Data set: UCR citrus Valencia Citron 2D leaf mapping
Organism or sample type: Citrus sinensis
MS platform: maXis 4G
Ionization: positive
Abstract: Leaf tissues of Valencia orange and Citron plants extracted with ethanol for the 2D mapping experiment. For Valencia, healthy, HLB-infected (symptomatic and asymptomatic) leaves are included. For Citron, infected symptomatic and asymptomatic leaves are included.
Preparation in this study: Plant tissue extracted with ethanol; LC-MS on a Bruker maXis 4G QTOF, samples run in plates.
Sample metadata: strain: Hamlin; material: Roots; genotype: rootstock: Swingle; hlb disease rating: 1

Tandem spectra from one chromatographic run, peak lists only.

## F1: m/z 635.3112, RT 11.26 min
```text
{250.1572, 7}
{252.1770, 24}
{253.1810, 14}
{310.1073, 33}
{311.1103, 8}
{338.1042, 72}
{339.1055, 15}
{340.1152, 7}
{405.3171, 8}
{587.2502, 10}
{589.2711, 75}
{590.2753, 34}
{633.2931, 13}
{635.3123, 100}
```

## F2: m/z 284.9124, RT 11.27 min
```text
{117.9602, 35}
{156.8875, 25}
{172.1170, 24}
{195.8646, 30}
{202.8914, 35}
{211.8860, 42}
{233.9029, 23}
{235.8691, 44}
{238.8770, 23}
{238.9838, 42}
{251.9210, 34}
{254.9011, 42}
{261.2223, 37}
{261.8900, 100}
```

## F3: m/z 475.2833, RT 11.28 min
```text
{215.0368, 13}
{215.0677, 9}
{229.0918, 8}
{245.0742, 9}
{251.0660, 18}
{257.0846, 7}
{259.0945, 21}
{271.0975, 27}
{313.1102, 15}
{313.1441, 100}
{314.1488, 37}
{315.1430, 12}
{416.7547, 8}
{475.2850, 86}
```

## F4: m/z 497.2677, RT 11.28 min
```text
{97.8687, 7}
{108.9897, 7}
{218.1042, 8}
{234.1284, 16}
{235.1373, 17}
{249.1598, 8}
{250.1576, 100}
{250.7146, 7}
{251.1683, 10}
{283.1160, 8}
{300.8844, 7}
{328.1090, 7}
{494.2781, 8}
{497.2715, 61}
```

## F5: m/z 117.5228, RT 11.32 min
```text
{76.9329, 88}
{94.9445, 64}
{97.0160, 100}
{103.9394, 76}
```

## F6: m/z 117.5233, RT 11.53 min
```text
{76.9133, 44}
{76.9322, 100}
{94.9453, 37}
{113.0238, 54}
```

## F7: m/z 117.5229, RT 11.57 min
```text
{103.9510, 65}
{104.0138, 100}
```

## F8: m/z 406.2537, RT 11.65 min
```text
{97.0298, 10}
{127.0406, 9}
{145.0497, 17}
{166.0159, 10}
{384.2391, 23}
{385.7436, 89}
{386.2403, 42}
{386.7390, 12}
{387.2296, 10}
{387.2665, 9}
{394.7448, 100}
{395.2467, 23}
{395.7469, 36}
{396.2495, 25}
```

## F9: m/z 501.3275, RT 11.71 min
```text
{105.1307, 9}
{162.9062, 11}
{181.0851, 9}
{188.9730, 8}
{194.1055, 10}
{220.1161, 15}
{229.0818, 10}
{235.1349, 14}
{250.1295, 8}
{250.1614, 100}
{251.1612, 24}
{337.1765, 9}
{445.2495, 8}
{499.3078, 11}
```

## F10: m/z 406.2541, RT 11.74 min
```text
{145.0080, 13}
{145.0533, 33}
{201.9289, 10}
{376.9542, 11}
{384.2397, 23}
{384.7512, 16}
{385.2317, 14}
{385.7378, 46}
{386.2406, 24}
{386.7314, 17}
{394.7459, 100}
{395.2457, 38}
{395.7476, 25}
{396.2418, 13}
```

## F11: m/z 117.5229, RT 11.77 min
```text
{104.9404, 91}
{112.9535, 100}
```

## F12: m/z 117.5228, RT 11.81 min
```text
{76.9341, 45}
{94.9428, 100}
{115.9653, 22}
```

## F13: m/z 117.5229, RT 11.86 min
```text
{76.9324, 100}
{97.0092, 58}
{115.9647, 38}
```

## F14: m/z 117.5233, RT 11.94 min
```text
{93.5129, 100}
{103.8326, 60}
{112.9522, 67}
```

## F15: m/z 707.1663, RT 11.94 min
```text
{163.0663, 3}
{225.0271, 6}
{225.0548, 4}
{243.8287, 4}
{297.0829, 3}
{299.0677, 4}
{356.0629, 3}
{361.0284, 3}
{372.1047, 4}
{373.1012, 5}
{400.8094, 3}
{447.1217, 5}
{619.2259, 5}
{707.1693, 100}
```

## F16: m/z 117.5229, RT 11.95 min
```text
{76.9326, 40}
{105.0174, 100}
```

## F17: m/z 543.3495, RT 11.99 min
```text
{173.1327, 7}
{203.0349, 9}
{215.0735, 8}
{217.0505, 15}
{229.1974, 8}
{245.0826, 7}
{257.0827, 95}
{258.0847, 15}
{313.1449, 100}
{314.1447, 21}
{315.1599, 14}
{419.2231, 9}
{475.2823, 45}
{476.2923, 16}
```

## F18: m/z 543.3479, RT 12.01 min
```text
{133.0989, 6}
{215.0333, 12}
{216.0789, 6}
{229.0488, 6}
{257.0806, 100}
{258.0793, 20}
{271.0995, 5}
{313.1440, 88}
{314.1476, 13}
{315.1613, 6}
{435.7563, 4}
{475.2355, 9}
{475.2843, 48}
{476.2952, 5}
```

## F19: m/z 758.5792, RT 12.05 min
```text
{244.2281, 24}
{306.3200, 34}
{324.3246, 56}
{325.3245, 10}
{345.1655, 11}
{532.5090, 19}
{550.4528, 14}
{550.5234, 97}
{551.5249, 49}
{568.5298, 100}
{569.5333, 35}
{570.5555, 12}
{740.5497, 12}
{758.5753, 48}
```

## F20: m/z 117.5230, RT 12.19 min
```text
{74.9405, 87}
{115.9576, 100}
```

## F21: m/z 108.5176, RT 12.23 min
```text
{95.5091, 44}
{98.5120, 59}
{99.5109, 44}
{108.5177, 100}
```

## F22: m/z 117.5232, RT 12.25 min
```text
{75.0576, 100}
{76.9332, 45}
{85.0358, 61}
{89.0411, 50}
{94.9318, 61}
{94.9448, 87}
{98.0890, 63}
{102.9582, 50}
{115.9601, 58}
```

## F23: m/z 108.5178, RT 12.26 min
```text
{86.5072, 42}
{95.5102, 48}
{96.2481, 17}
{97.0051, 100}
{98.5146, 36}
{99.5114, 48}
{100.5093, 43}
{101.3413, 23}
{108.5191, 79}
```

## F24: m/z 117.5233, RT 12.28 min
```text
{76.9343, 75}
{77.9408, 100}
```

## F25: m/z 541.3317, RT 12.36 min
```text
{241.0847, 5}
{279.1400, 5}
{283.1050, 5}
{297.1211, 4}
{313.1411, 12}
{325.1415, 11}
{326.1462, 5}
{339.1602, 16}
{340.1606, 7}
{353.2132, 13}
{381.1272, 6}
{381.2062, 100}
{382.2107, 44}
{541.3318, 65}
```

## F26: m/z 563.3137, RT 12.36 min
```text
{184.8897, 2}
{207.1736, 3}
{208.9156, 3}
{310.3158, 4}
{315.3492, 3}
{402.7599, 3}
{403.1879, 64}
{404.1926, 20}
{421.2042, 3}
{499.8424, 4}
{508.2571, 3}
{510.6807, 3}
{529.9603, 3}
{563.3114, 100}
```

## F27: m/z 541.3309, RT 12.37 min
```text
{241.0864, 3}
{281.0782, 3}
{283.0960, 4}
{283.2850, 3}
{297.1516, 5}
{325.1426, 6}
{326.1414, 5}
{339.1617, 6}
{340.1642, 3}
{353.2129, 5}
{381.2068, 100}
{382.1723, 3}
{382.2093, 18}
{541.3311, 65}
```

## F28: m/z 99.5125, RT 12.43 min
```text
{97.0087, 100}
```

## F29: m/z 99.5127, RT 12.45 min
```text
{82.0636, 27}
{84.0408, 21}
{88.0050, 40}
{97.0099, 100}
{98.0084, 20}
```

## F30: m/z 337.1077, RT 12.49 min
```text
{114.0978, 10}
{117.0699, 9}
{149.1321, 13}
{193.1611, 6}
{200.0763, 7}
{214.9737, 10}
{248.8976, 8}
{262.8368, 10}
{264.8245, 11}
{273.9315, 12}
{303.0074, 9}
{308.9081, 10}
{311.8778, 8}
{337.1048, 100}
```

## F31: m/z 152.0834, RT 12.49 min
```text
{110.0601, 20}
{126.0994, 28}
{133.9318, 16}
{134.0723, 13}
{134.9923, 22}
{152.0860, 100}
```

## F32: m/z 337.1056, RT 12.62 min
```text
{111.1154, 8}
{177.9811, 12}
{180.0427, 6}
{190.9052, 8}
{203.0746, 8}
{213.8827, 8}
{280.1573, 6}
{290.1247, 12}
{295.1920, 6}
{309.8963, 12}
{311.8607, 5}
{335.1080, 5}
{337.1058, 100}
```

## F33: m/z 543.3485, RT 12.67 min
```text
{204.1001, 6}
{208.9193, 8}
{257.0928, 7}
{258.2464, 6}
{264.2718, 9}
{265.2683, 6}
{284.9556, 6}
{313.1466, 7}
{325.1465, 25}
{339.1665, 9}
{381.2072, 100}
{382.2109, 47}
{522.4898, 22}
{543.3470, 78}
```

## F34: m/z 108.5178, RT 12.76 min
```text
{86.5066, 97}
{98.5123, 100}
{99.5058, 100}
```

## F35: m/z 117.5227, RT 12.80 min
```text
{76.9318, 69}
{94.9397, 45}
{104.9380, 100}
{112.9569, 49}
```

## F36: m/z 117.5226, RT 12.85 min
```text
{76.9184, 39}
{76.9319, 100}
{85.9450, 39}
{94.9441, 68}
```

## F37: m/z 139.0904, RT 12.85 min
```text
{96.0832, 40}
{98.0720, 51}
{115.9654, 21}
{116.9725, 65}
{117.0213, 45}
{121.0731, 28}
{139.0896, 100}
```

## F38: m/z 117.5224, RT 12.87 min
```text
{94.9423, 100}
{97.0081, 52}
```

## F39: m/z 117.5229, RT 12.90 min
```text
{80.9364, 51}
{96.9464, 51}
{97.0151, 100}
{105.9381, 63}
{115.9635, 86}
```

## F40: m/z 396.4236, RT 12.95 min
```text
{141.0975, 6}
{158.9648, 7}
{200.2018, 11}
{226.9570, 7}
{228.8844, 5}
{245.0594, 5}
{256.2641, 5}
{259.0938, 4}
{284.8174, 5}
{300.9636, 4}
{351.2750, 5}
{374.8529, 5}
{378.1217, 5}
{396.4224, 100}
```

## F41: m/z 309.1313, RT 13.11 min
```text
{80.9484, 24}
{82.9438, 27}
{114.1279, 11}
{140.0834, 10}
{140.9035, 16}
{140.9570, 11}
{194.1844, 10}
{221.8696, 9}
{226.0903, 15}
{251.1367, 11}
{268.8391, 11}
{270.2859, 13}
{282.8347, 16}
{309.1291, 100}
```

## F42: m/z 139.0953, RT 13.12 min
```text
{80.9504, 100}
{84.0408, 65}
{94.0641, 56}
{95.0645, 32}
{96.0410, 56}
{96.9377, 65}
{98.0581, 59}
{110.0730, 76}
{111.0909, 79}
{112.0533, 53}
{116.9672, 50}
{121.0401, 44}
{121.0727, 74}
{126.9693, 88}
```

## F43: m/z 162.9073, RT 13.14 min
```text
{81.0697, 31}
{83.0593, 52}
{107.0836, 20}
{109.0766, 41}
{117.9765, 85}
{119.9554, 37}
{119.9735, 28}
{121.0905, 41}
{135.0889, 30}
{137.0803, 57}
{137.9861, 39}
{148.0867, 50}
{162.9081, 100}
```

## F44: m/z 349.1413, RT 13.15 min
```text
{166.9817, 7}
{203.0677, 10}
{210.1095, 7}
{212.9232, 6}
{240.2052, 7}
{245.0621, 11}
{305.2059, 11}
{326.1520, 10}
{327.7588, 7}
{328.2624, 7}
{338.2651, 7}
{347.1982, 8}
{347.3463, 6}
{349.1411, 100}
```

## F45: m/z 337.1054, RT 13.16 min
```text
{107.9647, 11}
{117.9638, 11}
{173.1300, 12}
{199.1326, 9}
{218.9345, 11}
{252.8814, 14}
{253.1338, 14}
{253.8695, 8}
{277.1537, 12}
{290.8432, 10}
{296.8493, 11}
{299.1300, 12}
{335.1431, 23}
{337.1050, 100}
```

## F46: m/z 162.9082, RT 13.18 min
```text
{101.0960, 31}
{107.0853, 28}
{117.9787, 65}
{118.9680, 24}
{119.0593, 24}
{119.9758, 100}
{122.0700, 40}
{124.0757, 38}
{143.9617, 63}
{162.9080, 83}
```

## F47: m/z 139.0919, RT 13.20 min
```text
{80.9454, 46}
{98.0573, 35}
{98.0985, 30}
{111.0925, 32}
{115.9641, 26}
{116.9700, 100}
{117.9582, 13}
{119.9560, 46}
{126.9699, 48}
```

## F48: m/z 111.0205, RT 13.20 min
```text
{78.9982, 11}
{88.0045, 56}
{89.0026, 14}
{97.0099, 100}
{98.0103, 19}
{106.0160, 53}
{107.0106, 12}
{107.1310, 4}
{109.0182, 23}
{111.0209, 5}
```

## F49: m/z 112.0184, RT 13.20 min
```text
{79.9032, 4}
{79.9983, 4}
{88.0036, 39}
{89.0029, 7}
{97.0098, 100}
{98.0078, 20}
{99.0055, 14}
{101.0113, 6}
{102.9563, 3}
{106.0154, 52}
{107.0157, 18}
{109.0185, 12}
{110.0171, 8}
{112.0167, 13}
```

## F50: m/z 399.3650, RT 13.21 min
```text
{90.9775, 37}
{97.0637, 100}
{109.0645, 79}
{131.0879, 53}
{160.9946, 23}
{190.9044, 96}
{208.9119, 41}
{227.0381, 39}
{230.8990, 29}
{245.1930, 25}
{274.2633, 24}
{340.8937, 24}
{352.8248, 28}
{353.8407, 39}
```

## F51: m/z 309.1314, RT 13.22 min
```text
{76.9599, 16}
{80.9449, 11}
{90.9765, 12}
{163.9091, 9}
{239.1511, 7}
{263.1557, 10}
{267.1304, 14}
{270.1620, 10}
{276.2673, 8}
{288.8574, 15}
{305.6920, 10}
{306.8815, 12}
{307.0881, 5}
{309.1318, 100}
```

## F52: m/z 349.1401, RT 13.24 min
```text
{96.0141, 10}
{151.0957, 10}
{158.9639, 12}
{184.8858, 10}
{241.0723, 12}
{242.8235, 9}
{266.1398, 8}
{303.3108, 15}
{305.1026, 8}
{323.9746, 9}
{333.2863, 9}
{347.1924, 10}
{347.2352, 10}
{349.1424, 100}
```

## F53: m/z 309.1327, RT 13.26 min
```text
{90.9783, 10}
{117.0899, 10}
{118.0733, 11}
{158.0709, 9}
{158.9605, 7}
{170.1913, 5}
{196.9126, 7}
{242.8404, 6}
{248.1303, 10}
{307.1559, 8}
{307.2798, 6}
{309.1343, 100}
```

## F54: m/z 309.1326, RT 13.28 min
```text
{80.9510, 55}
{90.9743, 66}
{107.9703, 52}
{108.9860, 55}
{158.9653, 45}
{204.9817, 52}
{229.0829, 86}
{248.1168, 100}
{262.8646, 45}
{266.1332, 39}
{274.0995, 39}
{295.1870, 59}
{306.9841, 50}
{307.1771, 55}
```

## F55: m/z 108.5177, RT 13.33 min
```text
{78.9976, 48}
{87.0039, 100}
```

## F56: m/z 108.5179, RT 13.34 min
```text
{79.9366, 50}
{82.0654, 100}
```

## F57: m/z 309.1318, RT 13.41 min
```text
{80.9187, 5}
{82.9444, 6}
{148.9369, 5}
{172.9767, 7}
{181.8703, 5}
{185.1183, 5}
{232.1331, 5}
{240.9008, 8}
{251.0707, 6}
{268.3070, 6}
{291.0049, 6}
{307.1719, 12}
{307.2194, 5}
{309.1313, 100}
```

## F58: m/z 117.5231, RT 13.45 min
```text
{94.9327, 100}
```

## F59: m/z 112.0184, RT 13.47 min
```text
{88.0032, 36}
{89.0017, 13}
{97.0098, 100}
{98.0059, 11}
{100.0145, 17}
{101.0112, 13}
{104.1283, 6}
{106.0149, 80}
{107.0139, 57}
{108.0091, 9}
{109.0204, 50}
{110.0158, 11}
{110.0723, 6}
{112.0208, 16}
```

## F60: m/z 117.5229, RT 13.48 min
```text
{76.9348, 100}
{82.0267, 53}
```

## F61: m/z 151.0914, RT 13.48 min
```text
{83.0588, 100}
{84.9429, 58}
{115.9615, 100}
{122.0731, 88}
{125.0681, 73}
{126.0881, 81}
{130.9389, 100}
```

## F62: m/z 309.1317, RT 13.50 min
```text
{80.9494, 12}
{82.9450, 7}
{90.9768, 12}
{140.9792, 7}
{163.1470, 13}
{198.8851, 7}
{210.0916, 9}
{230.1539, 12}
{240.8987, 8}
{265.0534, 9}
{282.1237, 14}
{293.1126, 10}
{307.1367, 9}
{309.1316, 100}
```

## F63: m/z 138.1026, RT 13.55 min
```text
{80.0347, 4}
{80.9479, 8}
{97.0736, 6}
{98.0944, 6}
{110.0737, 5}
{116.9714, 5}
{138.1001, 100}
```

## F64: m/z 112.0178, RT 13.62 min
```text
{78.9963, 9}
{88.0048, 58}
{89.0013, 20}
{96.9907, 20}
{97.0093, 100}
{98.0068, 73}
{99.0094, 12}
{104.9687, 9}
{106.0132, 88}
{107.0122, 45}
{109.0198, 30}
{110.0159, 8}
{112.0151, 6}
```

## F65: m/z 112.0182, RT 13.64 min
```text
{88.0057, 22}
{89.0037, 14}
{95.9538, 7}
{97.0095, 100}
{98.0080, 62}
{99.0054, 8}
{100.0180, 7}
{106.0158, 80}
{106.9467, 4}
{107.0136, 40}
{109.0174, 27}
{109.9939, 6}
{110.0155, 20}
```

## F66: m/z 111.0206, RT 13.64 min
```text
{91.0089, 7}
{97.0096, 73}
{97.9877, 5}
{98.0095, 16}
{101.0086, 13}
{106.0148, 100}
{107.0128, 21}
{108.0089, 7}
{109.0185, 21}
{111.0196, 17}
```

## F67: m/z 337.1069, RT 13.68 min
```text
{101.0759, 18}
{149.1305, 6}
{152.0536, 14}
{157.0132, 11}
{264.0884, 7}
{268.9580, 9}
{272.9726, 9}
{289.2146, 9}
{291.8845, 12}
{297.1450, 8}
{310.1092, 11}
{318.8880, 15}
{335.1375, 7}
{337.1057, 100}
```

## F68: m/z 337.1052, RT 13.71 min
```text
{80.9464, 7}
{135.0255, 9}
{193.0072, 9}
{198.0180, 9}
{200.8615, 10}
{211.0694, 9}
{239.1115, 9}
{255.1502, 8}
{270.9564, 11}
{281.1842, 9}
{294.8291, 6}
{324.7643, 14}
{335.0209, 8}
{337.1041, 100}
```

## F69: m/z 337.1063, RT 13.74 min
```text
{158.9629, 38}
{177.1125, 40}
{190.8979, 49}
{218.9463, 62}
{219.0520, 55}
{234.0276, 60}
{249.9155, 47}
{260.0952, 60}
{268.9942, 100}
{288.9821, 43}
{296.9470, 38}
{298.9976, 77}
{332.0027, 45}
```

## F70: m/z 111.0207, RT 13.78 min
```text
{83.0443, 6}
{88.0056, 58}
{89.0036, 11}
{96.8749, 8}
{97.0109, 100}
{98.0094, 14}
{99.9456, 3}
{100.0140, 6}
{100.0591, 5}
{101.0118, 8}
{106.0143, 20}
{109.0227, 11}
```

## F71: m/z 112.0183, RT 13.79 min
```text
{84.0566, 9}
{88.0030, 11}
{89.0013, 32}
{92.8844, 10}
{93.0017, 7}
{97.0097, 100}
{98.0070, 76}
{99.0056, 9}
{100.0126, 15}
{106.0159, 83}
{107.0078, 9}
{109.0188, 29}
{110.0169, 17}
{112.0201, 7}
```

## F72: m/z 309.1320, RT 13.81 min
```text
{80.9459, 6}
{82.9438, 10}
{90.9773, 7}
{107.9701, 5}
{137.0563, 5}
{140.9027, 8}
{140.9770, 9}
{158.9482, 8}
{263.1086, 9}
{268.2945, 8}
{269.0002, 8}
{307.1197, 7}
{307.1808, 15}
{309.1317, 100}
```

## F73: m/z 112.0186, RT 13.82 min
```text
{85.0393, 9}
{88.0061, 19}
{88.9994, 15}
{97.0101, 100}
{97.9457, 7}
{98.0065, 18}
{100.0134, 8}
{101.0111, 10}
{101.9467, 7}
{106.0159, 45}
{107.0148, 17}
{108.0165, 9}
{108.9877, 10}
{110.0164, 7}
```

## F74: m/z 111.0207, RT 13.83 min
```text
{82.0481, 12}
{88.0024, 70}
{89.0056, 17}
{93.0035, 13}
{97.0096, 100}
{98.0039, 12}
{99.0060, 15}
{105.9070, 7}
{106.0133, 64}
{108.0125, 5}
{109.0201, 23}
{111.0229, 21}
```

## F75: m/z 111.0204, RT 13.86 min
```text
{78.9999, 16}
{88.0059, 62}
{88.9893, 15}
{96.0062, 20}
{97.0098, 100}
{98.0079, 40}
{98.8826, 13}
{99.0090, 11}
{100.0127, 40}
{106.0147, 65}
{107.0159, 17}
{108.0139, 17}
{109.0203, 16}
{111.0212, 15}
```

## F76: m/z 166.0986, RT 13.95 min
```text
{80.9481, 12}
{83.0594, 7}
{86.0584, 9}
{107.0626, 9}
{123.0894, 7}
{124.0876, 9}
{125.0888, 8}
{126.0766, 5}
{137.1103, 9}
{148.0874, 14}
{149.0198, 7}
{150.0817, 9}
{150.0966, 18}
{166.1010, 100}
```

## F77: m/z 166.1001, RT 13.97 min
```text
{80.9506, 9}
{83.0583, 22}
{115.9592, 6}
{123.9613, 7}
{124.0876, 40}
{125.0793, 21}
{139.0900, 6}
{147.0464, 7}
{147.0662, 6}
{148.0882, 15}
{149.0429, 6}
{150.0928, 6}
{151.0470, 6}
{166.0983, 100}
```

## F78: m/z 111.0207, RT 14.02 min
```text
{82.0508, 18}
{88.0012, 17}
{92.9505, 16}
{97.0089, 81}
{98.0084, 18}
{100.0127, 12}
{101.0083, 15}
{106.0148, 100}
{107.0137, 13}
{107.9954, 14}
{109.0221, 11}
{111.0228, 12}
```

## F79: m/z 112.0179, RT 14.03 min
```text
{88.0038, 33}
{88.9970, 10}
{90.0042, 10}
{93.0009, 9}
{97.0085, 53}
{98.0058, 42}
{99.0070, 8}
{100.0142, 15}
{100.8682, 9}
{106.0151, 100}
{107.0069, 7}
{109.0177, 10}
{110.0175, 9}
{112.0204, 9}
```

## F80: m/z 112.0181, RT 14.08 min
```text
{88.0038, 18}
{89.0002, 5}
{92.9028, 5}
{92.9493, 8}
{94.0523, 10}
{97.0100, 100}
{98.0065, 13}
{100.0119, 7}
{106.0157, 87}
{107.0132, 34}
{108.0113, 16}
{109.0194, 29}
{110.0144, 11}
{110.0723, 7}
```

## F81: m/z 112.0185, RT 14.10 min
```text
{83.9972, 5}
{88.0050, 47}
{89.0033, 16}
{97.0100, 100}
{97.1199, 4}
{98.0083, 28}
{100.0140, 14}
{101.0122, 3}
{106.0149, 76}
{107.0137, 27}
{108.0100, 3}
{109.0194, 18}
{110.0185, 10}
{112.0205, 8}
```

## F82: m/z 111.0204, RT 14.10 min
```text
{88.0036, 17}
{97.0100, 100}
{98.0068, 25}
{99.0093, 11}
{101.0098, 17}
{106.0163, 48}
{109.0209, 26}
{111.0234, 12}
```

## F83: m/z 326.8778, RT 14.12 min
```text
{90.9761, 94}
{158.9647, 100}
{190.9039, 38}
{233.9042, 21}
{241.0504, 15}
{246.9050, 16}
{253.0709, 14}
{259.0906, 16}
{261.8961, 30}
{279.9098, 15}
{281.9041, 19}
{286.9038, 17}
{295.1433, 16}
{325.3261, 17}
```

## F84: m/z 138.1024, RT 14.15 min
```text
{81.0714, 8}
{93.0437, 14}
{97.0743, 10}
{116.9724, 10}
{119.9537, 13}
{122.0952, 13}
{126.9689, 8}
{138.1012, 100}
```

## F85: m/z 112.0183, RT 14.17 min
```text
{79.9963, 10}
{86.0575, 10}
{88.0038, 76}
{89.0051, 30}
{90.0019, 13}
{97.0097, 77}
{98.0070, 46}
{98.8573, 9}
{100.9501, 11}
{101.0109, 11}
{106.0155, 100}
{109.0181, 56}
{110.0142, 21}
{112.0212, 7}
```

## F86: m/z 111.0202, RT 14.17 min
```text
{88.0043, 38}
{89.0282, 12}
{97.0084, 66}
{106.0173, 100}
{106.9763, 12}
{107.0087, 41}
{107.0313, 11}
{109.0176, 21}
```

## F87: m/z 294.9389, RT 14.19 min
```text
{80.9472, 17}
{90.9755, 100}
{115.9638, 25}
{158.9656, 34}
{159.1683, 11}
{171.0021, 9}
{183.0622, 12}
{211.1544, 14}
{226.9486, 60}
{252.9775, 12}
{254.2753, 11}
{270.9860, 15}
{293.1707, 26}
{293.2860, 12}
```

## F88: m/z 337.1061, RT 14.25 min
```text
{124.0911, 14}
{132.9866, 7}
{145.0523, 9}
{175.0300, 7}
{186.0774, 12}
{201.0137, 8}
{268.1317, 5}
{284.1002, 7}
{290.8706, 7}
{307.2296, 6}
{324.2392, 8}
{326.1509, 6}
{335.1774, 13}
{337.1070, 100}
```

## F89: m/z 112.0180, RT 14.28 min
```text
{88.0039, 20}
{96.8779, 5}
{97.0093, 100}
{97.0878, 10}
{98.0047, 15}
{106.0145, 67}
{107.0124, 9}
{109.0145, 9}
```

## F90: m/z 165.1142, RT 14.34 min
```text
{83.0649, 15}
{95.0649, 12}
{114.9524, 16}
{119.9725, 11}
{122.0824, 10}
{124.0894, 45}
{125.0831, 12}
{136.0851, 10}
{138.0621, 12}
{145.9541, 10}
{147.0920, 10}
{148.0690, 12}
{148.0865, 8}
{165.1102, 100}
```

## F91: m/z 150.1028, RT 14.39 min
```text
{80.9435, 8}
{110.0786, 9}
{121.9537, 7}
{132.0798, 11}
{135.0936, 9}
{150.1004, 100}
```
